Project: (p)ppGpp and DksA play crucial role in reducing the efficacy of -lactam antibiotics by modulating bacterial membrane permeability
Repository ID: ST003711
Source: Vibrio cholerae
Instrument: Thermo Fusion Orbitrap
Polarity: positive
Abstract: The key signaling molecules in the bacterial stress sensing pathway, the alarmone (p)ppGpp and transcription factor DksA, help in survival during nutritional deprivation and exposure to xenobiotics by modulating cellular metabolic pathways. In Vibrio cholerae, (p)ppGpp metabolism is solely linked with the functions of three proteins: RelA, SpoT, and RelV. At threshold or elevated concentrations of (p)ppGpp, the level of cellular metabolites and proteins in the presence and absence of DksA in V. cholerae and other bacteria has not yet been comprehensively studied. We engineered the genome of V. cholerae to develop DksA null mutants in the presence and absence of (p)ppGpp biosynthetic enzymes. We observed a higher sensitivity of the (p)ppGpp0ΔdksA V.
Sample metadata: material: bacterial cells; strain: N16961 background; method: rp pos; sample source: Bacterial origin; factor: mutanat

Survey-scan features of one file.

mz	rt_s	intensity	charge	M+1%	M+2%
166.9864	88	6.4e3	-	-	-
217.0195	88	5.8e3	-	-	-
139.0390	88	5.5e3	-	-	-
139.1392	88	4.6e3	-	-	-
163.0754	88	4.4e3	-	-	-
251.2370	88	4.3e3	-	-	-
702.0920	89	8.1e3	-	-	-
278.1833	89	7.5e3	-	-	-
112.0506	89	7.3e3	-	-	-
333.1769	89	6.1e3	-	-	-
520.1394	89	5.6e3	-	-	-
107.9506	89	5.3e3	-	-	-
81.0449	89	5.2e3	-	-	-
151.0088	89	3.9e3	-	-	-
141.0910	91	1.4e4	-	-	-
177.1638	91	1.3e4	-	-	-
199.1077	91	6.0e3	-	-	-
90.0632	91	5.3e3	-	-	-
140.0319	91	5.2e3	-	-	-
103.0391	91	5.0e3	-	-	-
152.0165	91	4.7e3	-	-	-
332.2879	91	4.6e3	-	-	-
373.0807	91	4.6e3	-	-	-
112.0758	91	4.4e3	-	-	-
136.9532	93	1.6e4	-	-	-
240.1079	93	1.4e4	-	-	-
115.0390	93	7.9e3	-	-	-
247.2268	93	7.4e3	-	-	-
251.2007	93	5.3e3	-	-	-
310.2072	93	5.3e3	-	-	-
179.1795	93	4.8e3	-	-	-
394.3470	93	4.8e3	-	-	-
211.1329	93	4.7e3	-	-	-
250.2013	93	4.2e3	-	-	-
131.0017	93	3.9e3	-	-	-
205.0707	95	2.2e4	-	-	-
407.0434	95	1.4e4	-	-	-
187.0601	95	9.7e3	-	-	-
267.1320	95	8.0e3	-	-	-
267.1956	95	4.2e3	-	-	-
276.9868	97	2.7e4	-	-	-
262.9980	97	1.8e4	-	-	-
193.0343	97	1.5e4	-	-	-
236.9983	97	1.4e4	-	-	-
157.0132	97	1.4e4	-	-	-
292.9591	97	1.4e4	-	-	-
437.9730	97	1.1e4	-	-	-
261.0092	97	9.5e3	-	-	-
429.0255	97	8.1e3	-	-	-
423.0084	97	6.4e3	-	-	-
158.0812	97	5.9e3	-	-	-
208.1778	97	5.9e3	-	-	-
224.0778	98	2.5e4	-	-	-
147.0289	98	2.3e4	-	-	-
182.1037	98	8.7e3	-	-	-
360.1165	98	8.4e3	-	-	-
189.1122	98	5.3e3	-	-	-
186.9914	98	4.9e3	-	-	-
286.2822	98	4.3e3	-	-	-
175.0238	100	2.8e4	-	-	-
351.0549	100	2.6e4	-	-	-
291.9513	100	2.2e4	-	-	-
274.0815	100	2.0e4	-	-	-
433.2789	100	1.5e4	-	-	-
139.0026	100	1.5e4	-	-	-
311.0403	100	1.3e4	-	-	-
409.0196	100	1.2e4	-	-	-
419.2632	100	1.0e4	-	-	-
296.0634	100	1.0e4	-	-	-
250.1299	100	8.2e3	-	-	-
362.9802	100	7.8e3	-	-	-
349.1243	100	7.3e3	-	-	-
382.9923	100	7.2e3	-	-	-
397.2812	100	5.6e3	-	-	-
181.0097	100	5.4e3	-	-	-
251.2370	100	4.0e3	-	-	-
175.0017	102	3.7e4	-	-	-
234.0973	102	3.0e4	-	-	-
298.1147	102	1.6e4	-	-	-
224.1142	102	1.2e4	-	-	-
220.9982	102	1.1e4	-	-	-
367.0200	102	9.2e3	-	-	-
275.1351	102	5.9e3	-	-	-
255.1956	102	5.4e3	-	-	-
166.0944	102	4.9e3	-	-	-
285.2425	102	4.5e3	-	-	-
209.1900	104	1.0e4	-	-	-
257.2111	104	4.4e3	-	-	-
167.0696	104	4.0e3	-	-	-
247.1289	105	2.9e4	-	-	-
141.0910	105	1.6e4	-	-	-
374.1032	105	1.0e4	-	-	-
369.3518	105	7.1e3	-	-	-
129.0659	105	6.5e3	-	-	-
179.1066	105	5.6e3	-	-	-
197.1149	105	4.8e3	-	-	-
158.1257	105	4.6e3	-	-	-
130.1308	105	4.4e3	-	-	-
267.2684	105	4.3e3	-	-	-
180.0880	107	2.3e4	-	-	-
163.0616	107	1.3e4	-	-	-
129.0544	107	8.8e3	-	-	-
138.0548	107	6.2e3	-	-	-
136.1050	107	5.2e3	-	-	-
176.9707	107	4.6e3	-	-	-
95.0493	107	3.6e3	-	-	-
165.0910	109	3.8e4	-	-	-
246.1449	109	1.3e4	-	-	-
344.0910	109	1.1e4	-	-	-
260.0878	109	8.2e3	-	-	-
155.0815	109	7.9e3	-	-	-
187.1077	109	6.7e3	-	-	-
389.2145	109	6.3e3	-	-	-
107.9505	109	5.5e3	-	-	-
83.0493	109	5.2e3	-	-	-
256.1601	109	4.0e3	-	-	-
152.0319	111	4.6e4	-	-	-
331.2844	111	1.7e4	-	-	-
151.0754	111	1.4e4	-	-	-
166.0724	111	1.0e4	-	-	-
183.1015	111	9.9e3	-	-	-
162.0584	111	9.2e3	-	-	-
299.1264	111	6.5e3	-	-	-
193.1217	111	6.2e3	-	-	-
229.9747	111	4.0e3	-	-	-
252.1887	111	3.9e3	-	-	-
290.1347	112	2.8e4	-	-	-
430.0886	112	5.8e3	-	-	-
241.1799	112	5.1e3	-	-	-
181.0859	112	4.3e3	-	-	-
128.1071	112	4.1e3	-	-	-
75.0442	114	3.0e4	-	-	-
130.9652	114	2.8e4	-	-	-
391.1088	114	1.7e4	-	-	-
86.9929	114	1.5e4	-	-	-
368.0854	114	9.3e3	-	-	-
208.0638	114	8.8e3	-	-	-
211.2057	114	7.6e3	-	-	-
455.4071	114	6.9e3	-	-	-
229.1798	114	4.9e3	-	-	-
278.1833	114	4.3e3	-	-	-
702.0922	114	4.0e3	-	-	-
105.0700	114	3.9e3	-	-	-
111.0554	114	3.7e3	-	-	-
225.0605	116	2.4e4	-	-	-
87.0442	116	2.3e4	-	-	-
184.0581	116	1.4e4	-	-	-
171.1744	116	1.3e4	-	-	-
75.0806	116	1.3e4	-	-	-
332.0755	116	1.1e4	-	-	-
225.2213	116	1.1e4	-	-	-
128.0707	116	8.2e3	-	-	-
97.0077	116	5.0e3	-	-	-
104.0707	116	4.4e3	-	-	-
191.1794	116	4.4e3	-	-	-
195.1000	116	4.2e3	-	-	-
152.0165	116	4.1e3	-	-	-
249.1850	118	1.9e4	-	-	-
266.0425	118	1.6e4	-	-	-
375.0952	118	1.5e4	-	-	-
132.9983	118	1.3e4	-	-	-
233.1133	118	1.1e4	-	-	-
270.0138	118	8.6e3	-	-	-
187.1693	118	8.4e3	-	-	-
147.0139	118	6.7e3	-	-	-
140.0321	118	5.8e3	-	-	-
194.1621	118	4.9e3	-	-	-
158.1540	120	2.2e4	-	-	-
133.1013	120	1.6e4	-	-	-
91.0391	120	9.4e3	-	-	-
173.1536	120	9.0e3	-	-	-
129.0546	120	8.0e3	-	-	-
333.1770	120	5.9e3	-	-	-
161.1172	120	5.0e3	-	-	-
428.3817	120	4.7e3	-	-	-
136.0757	120	4.4e3	-	-	-
207.2108	120	4.1e3	-	-	-
130.9652	121	2.8e4	-	-	-
519.1389	121	1.7e4	-	-	-
141.0910	121	1.6e4	-	-	-
125.1326	121	9.4e3	-	-	-
281.2476	121	8.5e3	-	-	-
255.1721	121	7.6e3	-	-	-
193.1221	121	6.4e3	-	-	-
119.0704	121	6.1e3	-	-	-
139.1392	121	4.4e3	-	-	-
383.1679	121	3.9e3	-	-	-
177.9560	123	3.9e4	-	-	-
259.1037	123	2.9e4	-	-	-
170.0812	123	1.3e4	-	-	-
106.9921	123	1.3e4	-	-	-
139.1482	123	1.2e4	-	-	-
265.2527	123	8.3e3	-	-	-
208.1777	123	5.9e3	-	-	-
177.0071	123	5.3e3	-	-	-
594.1577	123	4.8e3	-	-	-
161.9814	123	4.6e3	-	-	-
197.1166	123	4.6e3	-	-	-
245.9490	123	4.6e3	-	-	-
115.1119	125	2.9e4	-	-	-
146.9740	125	8.8e3	-	-	-
159.1128	125	8.8e3	-	-	-
121.0397	125	6.2e3	-	-	-
143.0339	125	3.9e3	-	-	-
272.2302	125	3.7e3	-	-	-
165.0910	127	4.1e4	-	-	-
139.0503	127	2.3e4	-	-	-
255.0810	127	1.1e4	-	-	-
284.2666	127	1.0e4	-	-	-
137.0598	127	8.9e3	-	-	-
359.3157	127	6.5e3	-	-	-
211.1329	127	5.4e3	-	-	-
212.0529	127	5.2e3	-	-	-
251.2006	127	4.1e3	-	-	-
372.1059	128	3.5e4	-	-	-
256.2352	128	1.2e4	-	-	-
183.1015	128	1.0e4	-	-	-
200.1757	128	7.3e3	-	-	-
179.1794	128	5.2e3	-	-	-
362.9854	128	4.9e3	-	-	-
201.1122	128	4.9e3	-	-	-
202.9863	130	4.5e4	-	-	-
275.0075	130	4.3e4	-	-	-
141.0159	130	4.2e4	-	-	-
218.9587	130	2.9e4	-	-	-
115.0391	130	1.9e4	-	-	-
162.9978	130	1.8e4	-	-	-
249.9771	130	1.7e4	-	-	-
207.0080	130	1.5e4	-	-	-
290.9798	130	1.4e4	-	-	-
174.9914	130	1.3e4	-	-	-
187.0087	130	1.2e4	-	-	-
235.9614	130	1.2e4	-	-	-
221.0237	130	1.0e4	-	-	-
149.0449	130	9.9e3	-	-	-
256.9905	130	8.9e3	-	-	-
220.9969	130	8.1e3	-	-	-
208.9299	130	7.0e3	-	-	-
179.1064	130	5.2e3	-	-	-
250.2014	130	5.1e3	-	-	-
225.1486	130	4.6e3	-	-	-
218.1832	130	3.8e3	-	-	-
217.1183	132	1.8e4	-	-	-
203.0855	132	1.2e4	-	-	-
286.0898	132	1.1e4	-	-	-
166.0944	132	6.3e3	-	-	-
373.0806	132	6.2e3	-	-	-
195.9665	132	6.2e3	-	-	-
141.0659	132	5.4e3	-	-	-
242.2196	132	4.2e3	-	-	-
118.9427	134	4.1e4	-	-	-
113.0962	134	3.6e4	-	-	-
85.0649	134	2.1e4	-	-	-
188.1156	134	1.3e4	-	-	-
228.0301	134	1.1e4	-	-	-
421.3223	134	7.9e3	-	-	-
146.0812	134	7.3e3	-	-	-
227.1391	134	6.3e3	-	-	-
112.0839	134	5.9e3	-	-	-
90.0632	134	5.6e3	-	-	-
267.2319	134	5.2e3	-	-	-
394.3471	134	4.5e3	-	-	-
153.0545	134	4.5e3	-	-	-
278.2327	134	4.4e3	-	-	-
332.2879	134	4.4e3	-	-	-
203.0811	136	8.5e3	-	-	-
255.2683	137	1.3e4	-	-	-
464.1432	137	1.2e4	-	-	-
146.9376	137	1.1e4	-	-	-
149.0962	137	1.0e4	-	-	-
116.1071	137	7.1e3	-	-	-
237.1849	137	6.3e3	-	-	-
375.1016	137	6.0e3	-	-	-
136.1203	137	4.9e3	-	-	-
77.0599	139	1.2e4	-	-	-
243.2319	139	6.2e3	-	-	-
175.1118	139	4.3e3	-	-	-
151.9746	139	4.2e3	-	-	-
110.1046	141	8.3e3	-	-	-
84.0809	141	7.0e3	-	-	-
140.0319	141	5.3e3	-	-	-
241.2527	141	5.0e3	-	-	-
152.9975	143	1.5e4	-	-	-
99.0442	143	1.4e4	-	-	-
225.1832	143	7.4e3	-	-	-
213.1486	143	7.0e3	-	-	-
631.0760	143	6.8e3	-	-	-
289.0408	143	4.8e3	-	-	-
121.0166	143	4.5e3	-	-	-
163.0390	143	4.5e3	-	-	-
124.1203	143	3.8e3	-	-	-
345.0018	144	3.3e4	-	-	-
313.0517	144	2.3e4	-	-	-
573.0991	144	1.7e4	-	-	-
278.5726	144	1.7e4	-	-	-
159.1380	144	1.2e4	-	-	-
167.9716	144	1.0e4	-	-	-
569.0871	144	9.8e3	-	-	-
183.1013	144	9.2e3	-	-	-
609.0929	144	8.6e3	-	-	-
357.0670	144	8.3e3	-	-	-
600.0168	144	7.0e3	-	-	-
557.1214	144	6.7e3	-	-	-
161.0961	144	6.6e3	-	-	-
302.1720	144	5.7e3	-	-	-
153.0547	144	5.3e3	-	-	-
139.0390	144	5.2e3	-	-	-
343.9938	146	3.8e4	-	-	-
283.0328	146	2.1e4	-	-	-
513.1046	146	1.9e4	-	-	-
334.9729	146	1.8e4	-	-	-
315.0404	146	1.7e4	-	-	-
542.0580	146	1.6e4	-	-	-
325.0174	146	1.5e4	-	-	-
579.0427	146	1.4e4	-	-	-
533.1106	146	1.2e4	-	-	-
163.1118	146	1.1e4	-	-	-
361.0460	146	7.2e3	-	-	-
173.0806	146	4.7e3	-	-	-
174.0761	146	4.0e3	-	-	-
279.2724	146	3.8e3	-	-	-
214.1883	146	3.7e3	-	-	-
578.0346	148	1.0e4	-	-	-
129.0546	148	8.6e3	-	-	-
131.1067	148	6.7e3	-	-	-
347.0399	148	6.2e3	-	-	-
133.0496	148	6.2e3	-	-	-
223.1604	148	6.1e3	-	-	-
277.1395	148	5.6e3	-	-	-
197.1166	148	4.5e3	-	-	-
269.1608	150	2.1e4	-	-	-
189.1234	150	1.4e4	-	-	-
225.0430	150	7.9e3	-	-	-
383.0336	150	7.9e3	-	-	-
278.1833	150	5.2e3	-	-	-
112.0758	150	4.6e3	-	-	-
283.1905	150	3.4e3	-	-	-
161.9696	151	8.2e3	-	-	-
352.0364	151	5.2e3	-	-	-
101.0962	153	3.2e4	-	-	-
145.1224	153	2.8e4	-	-	-
299.0618	153	2.7e4	-	-	-
135.0805	153	2.6e4	-	-	-
119.0856	153	1.5e4	-	-	-
93.0700	153	1.2e4	-	-	-
229.2162	153	1.1e4	-	-	-
158.1257	153	4.8e3	-	-	-
144.1101	153	4.4e3	-	-	-
362.9854	153	3.6e3	-	-	-
224.0670	155	1.7e4	-	-	-
167.0554	155	1.4e4	-	-	-
163.0182	155	1.3e4	-	-	-
298.0861	155	1.1e4	-	-	-
125.0026	155	1.1e4	-	-	-
184.9693	155	7.8e3	-	-	-
455.4073	155	7.5e3	-	-	-
258.2509	155	7.0e3	-	-	-
97.0077	155	5.6e3	-	-	-
256.1601	155	5.4e3	-	-	-
131.0017	155	4.3e3	-	-	-
101.0234	155	4.1e3	-	-	-
120.9809	157	2.8e4	-	-	-
105.0034	157	2.6e4	-	-	-
164.9481	157	1.6e4	-	-	-
82.0734	157	1.4e4	-	-	-
90.9478	157	1.4e4	-	-	-
74.0683	157	9.0e3	-	-	-
165.1638	157	7.5e3	-	-	-
215.2006	157	7.4e3	-	-	-
115.0503	157	5.2e3	-	-	-
176.9707	157	5.0e3	-	-	-
147.9657	157	4.5e3	-	-	-
96.0890	157	4.4e3	-	-	-
123.1169	159	3.7e4	-	-	-
285.2789	159	2.4e4	-	-	-
136.9532	159	1.9e4	-	-	-
183.1744	159	1.8e4	-	-	-
134.9870	159	1.7e4	-	-	-
237.2213	159	1.5e4	-	-	-
135.9454	159	1.4e4	-	-	-
344.1106	159	1.1e4	-	-	-
73.0286	159	9.4e3	-	-	-
201.1849	159	8.1e3	-	-	-
208.1777	159	5.8e3	-	-	-
100.1122	159	5.5e3	-	-	-
105.9349	159	5.1e3	-	-	-
229.1799	159	5.0e3	-	-	-
231.1955	159	4.2e3	-	-	-
431.0858	159	3.3e3	-	-	-
298.0820	160	2.6e4	-	-	-
290.1348	160	1.1e4	-	-	-
535.1883	160	1.1e4	-	-	-
197.1900	160	1.1e4	-	-	-
143.1180	160	9.9e3	-	-	-
143.9591	160	6.2e3	-	-	-
100.0394	160	5.8e3	-	-	-
179.1063	160	4.5e3	-	-	-
245.9489	160	4.4e3	-	-	-
141.0547	160	4.4e3	-	-	-
194.1621	160	4.1e3	-	-	-
